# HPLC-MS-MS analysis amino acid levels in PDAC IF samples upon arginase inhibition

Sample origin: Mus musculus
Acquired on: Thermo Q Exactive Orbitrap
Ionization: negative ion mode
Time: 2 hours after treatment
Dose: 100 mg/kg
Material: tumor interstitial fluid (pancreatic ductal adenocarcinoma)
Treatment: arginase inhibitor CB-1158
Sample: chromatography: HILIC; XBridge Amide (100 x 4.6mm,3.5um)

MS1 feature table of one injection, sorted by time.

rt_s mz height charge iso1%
224 169.087 2.1e5 - -
224 128.053 1.4e5 - -
224 311.151 9.5e4 - -
224 257.213 9.0e4 - -
224 219.106 8.4e4 - -
224 133.006 8.3e4 - -
224 150.002 7.9e4 - -
224 124.002 7.1e4 - -
224 267.091 5.8e4 - -
224 393.242 4.2e4 - -
226 221.155 7.4e5 1 13
226 339.145 7.4e5 1 16
226 151.040 6.0e5 - -
226 405.229 4.7e5 - -
226 211.171 4.1e5 - -
226 146.025 2.1e5 - -
226 277.145 1.0e5 - -
226 99.045 7.4e4 - -
226 421.273 7.4e4 - -
226 445.333 5.8e4 - -
226 183.005 5.3e4 - -
227 237.150 7.3e5 1 15
227 245.140 2.3e5 - -
227 249.149 1.4e5 - -
227 274.203 1.1e5 - -
228 376.997 6.2e5 1 13
228 177.165 2.6e5 1 14
228 209.155 2.0e5 - -
228 404.016 7.5e4 - -
228 302.143 7.4e4 - -
228 449.364 4.7e4 - -
228 173.119 4.5e4 - -
228 92.048 3.9e4 - -
230 249.032 6.3e5 1 14
230 185.155 2.7e5 - -
230 331.205 2.6e5 1 26
230 158.912 1.4e5 - -
230 455.013 1.0e5 - -
230 167.878 1.0e5 - -
230 169.878 9.2e4 - -
230 185.082 8.7e4 - -
230 193.091 7.6e4 - -
230 473.364 6.0e4 - -
230 307.192 4.5e4 - -
230 211.098 4.0e4 - -
230 191.144 3.7e4 - -
230 305.189 3.7e4 - -
231 223.134 1.7e5 - -
231 281.117 1.4e5 - -
231 68.996 1.2e5 - -
231 255.197 9.4e4 - -
231 209.049 7.7e4 - -
231 239.998 7.4e4 - -
231 303.173 5.9e4 - -
231 477.177 5.9e4 - -
231 219.139 5.6e4 - -
231 315.100 5.4e4 - -
233 123.045 6.4e5 1 8
234 281.213 3.2e5 - -
234 359.224 3.1e5 1 25
234 417.156 1.6e5 1 27
234 453.133 9.1e4 - -
234 207.139 6.0e4 - -
234 89.044 4.7e4 - -
236 361.239 5.2e5 1 25
236 265.181 4.6e5 1 18
236 118.041 4.6e5 - -
236 118.904 4.0e5 - -
236 277.158 3.4e5 - -
236 335.223 2.4e5 1 21
236 315.174 2.3e5 1 26
236 291.145 1.7e5 - -
236 257.176 1.5e5 - -
236 377.175 1.5e5 - -
236 120.901 1.3e5 - -
236 175.149 1.0e5 - -
236 164.891 1.0e5 - -
236 361.200 8.7e4 - -
236 154.051 8.6e4 - -
236 337.169 7.0e4 - -
236 261.186 6.7e4 - -
236 153.023 5.5e4 - -
236 115.060 5.2e4 - -
236 189.129 4.3e4 - -
236 126.056 4.3e4 - -
236 197.093 4.2e4 - -
236 393.205 3.7e4 - -
236 121.039 3.6e4 - -
237 146.909 7.6e5 - -
237 207.012 6.3e5 1 13
237 183.139 4.7e5 1 14
237 293.176 4.4e5 - -
237 178.881 4.1e5 - -
237 160.897 3.9e5 - -
237 148.907 3.8e5 - -
237 116.907 3.8e5 - -
237 162.894 3.3e5 - -
237 149.134 2.2e5 - -
237 339.158 1.2e5 - -
237 468.932 9.2e4 - -
237 347.200 5.1e4 - -
237 221.067 3.3e4 - -
239 155.874 6.1e5 - -
239 163.113 5.6e5 - -
239 209.118 3.2e5 - -
239 360.715 3.0e5 - -
239 157.872 3.0e5 - -
239 362.715 2.8e5 - -
239 279.124 2.6e5 - -
239 337.143 2.5e5 - -
239 114.936 1.8e5 - -
239 180.879 1.6e5 - -
239 269.140 1.5e5 - -
239 321.168 1.4e5 - -
239 207.103 1.2e5 - -
239 450.359 1.0e5 - -
239 165.129 9.8e4 - -
239 156.998 9.2e4 - -
239 185.028 8.6e4 - -
239 181.051 7.5e4 - -
239 377.200 6.6e4 - -
239 277.130 5.8e4 - -
239 271.119 4.6e4 - -
240 275.142 5.9e5 - -
240 123.902 5.2e5 - -
240 136.892 4.6e5 - -
240 311.223 4.4e5 1 18
240 91.030 2.3e5 - -
240 227.166 2.1e5 - -
240 429.301 1.9e5 - -
240 125.900 1.9e5 - -
240 277.139 1.7e5 - -
240 112.041 1.7e5 - -
240 195.034 1.1e5 - -
240 449.152 9.7e4 - -
240 422.328 9.3e4 - -
240 225.008 8.6e4 - -
240 229.181 8.4e4 - -
240 263.166 8.1e4 - -
240 283.109 7.8e4 - -
240 355.140 7.7e4 - -
240 127.897 7.6e4 - -
240 489.323 7.5e4 - -
240 375.218 7.4e4 - -
240 116.935 7.3e4 - -
240 195.067 6.6e4 - -
240 253.181 6.5e4 - -
240 301.052 6.3e4 - -
240 191.108 6.2e4 - -
242 313.239 8.1e5 1 19
242 248.080 4.2e5 2 19
242 155.108 4.2e5 - -
242 149.001 3.0e5 - -
242 483.177 3.0e5 1 19
242 167.108 2.9e5 - -
242 288.182 2.6e5 - -
242 349.216 1.5e5 - -
242 236.078 1.4e5 - -
242 267.160 1.3e5 - -
242 315.197 1.2e5 - -
242 147.118 1.2e5 - -
242 244.138 1.0e5 - -
242 281.176 1.0e5 - -
242 228.161 8.6e4 - -
242 413.182 8.5e4 - -
242 96.302 7.6e4 - -
242 407.245 6.6e4 - -
242 225.017 6.2e4 - -
242 391.286 6.1e4 - -
242 225.150 5.6e4 - -
242 255.160 5.5e4 - -
242 255.088 5.4e4 - -
243 137.025 7.6e5 1 7
243 297.135 5.1e5 1 16
243 211.134 4.9e5 1 10
243 185.119 4.6e5 - -
243 333.208 1.9e5 - -
243 389.192 1.4e5 - -
243 264.137 1.4e5 - -
243 353.234 1.4e5 - -
243 199.134 1.3e5 - -
243 221.082 1.3e5 - -
243 379.249 1.2e5 - -
243 249.127 1.2e5 - -
243 452.279 1.1e5 - -
243 199.007 1.1e5 - -
243 283.192 1.1e5 - -
243 121.102 1.0e5 - -
243 145.051 9.5e4 - -
243 192.083 9.2e4 - -
243 163.077 9.1e4 - -
243 201.150 8.6e4 - -
243 285.207 8.4e4 - -
243 481.187 7.9e4 - -
243 141.011 7.2e4 - -
243 252.160 7.0e4 - -
243 183.103 6.7e4 - -
243 167.020 6.5e4 - -
243 329.234 6.0e4 - -
243 241.072 5.9e4 - -
